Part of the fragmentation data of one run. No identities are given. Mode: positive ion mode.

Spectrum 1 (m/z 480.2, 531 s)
Main peaks [above 10% of base peak] at m/z 218.9	220.9	228.9	301.2	302.2	439.1	439.2	440.1	441.1	442.2.

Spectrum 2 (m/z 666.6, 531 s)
Main peaks [above 10% of base peak] at m/z 97.2	145.0	147.1	179.1	294.6	493.8	541.8	664.6	666.5	666.6.

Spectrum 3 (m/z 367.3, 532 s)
Main peaks [above 10% of base peak] at m/z 95.1	155.6	157.1	163.0	180.2	192.1	192.6	216.2	258.6	282.9.

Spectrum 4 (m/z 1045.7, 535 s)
Main peaks [above 10% of base peak] at m/z 133.1	382.8	418.3	629.3	630.3	724.7	794.6	816.6	906.6	999.5.

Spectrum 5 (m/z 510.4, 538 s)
Main peaks [above 10% of base peak] at m/z 311.6	323.7	329.2	404.3	471.1	508.5	508.6	510.4	510.5	510.6.

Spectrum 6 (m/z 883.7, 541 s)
Main peaks [above 10% of base peak] at m/z 453.3	454.3	455.3	457.2	474.1	522.6	523.6	798.6	823.6	881.7.

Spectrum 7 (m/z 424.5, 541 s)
Main peaks [above 10% of base peak] at m/z 222.9	240.9	342.8	343.8	424.5.
Other peaks [below 10%] at m/z 90.4	200.9	256.3	323.1	355.3.

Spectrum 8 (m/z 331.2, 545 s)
Main peaks [above 10% of base peak] at m/z 103.0	121.0	121.1	128.1	131.1	134.1	240.3	252.9	277.1	329.4.

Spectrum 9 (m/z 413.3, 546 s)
Main peaks [above 10% of base peak] at m/z 71.6	127.0	187.1	189.0	301.1	322.9	341.2	341.2	410.5	413.3.

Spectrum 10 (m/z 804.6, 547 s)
Main peaks [above 10% of base peak] at m/z 184.1	189.0	309.3	413.3	414.3	415.2	417.3	451.4	523.6	612.3.

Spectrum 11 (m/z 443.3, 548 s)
Main peaks [above 10% of base peak] at m/z 68.0	135.1	147.1	219.7	222.9	301.9	323.2	399.2	411.3	441.3.

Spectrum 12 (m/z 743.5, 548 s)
Main peaks [above 10% of base peak] at m/z 164.0	184.1	419.4	440.9	441.2	451.4	543.3	545.8	743.5	743.5.

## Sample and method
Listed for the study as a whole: Acropora yongei, Pocillopora damicornis, Bryopsis, Halimeda
Instrument: maXis
Method: maXis instrument
Dataset: coral-algae laboratory interaction experiments
Repository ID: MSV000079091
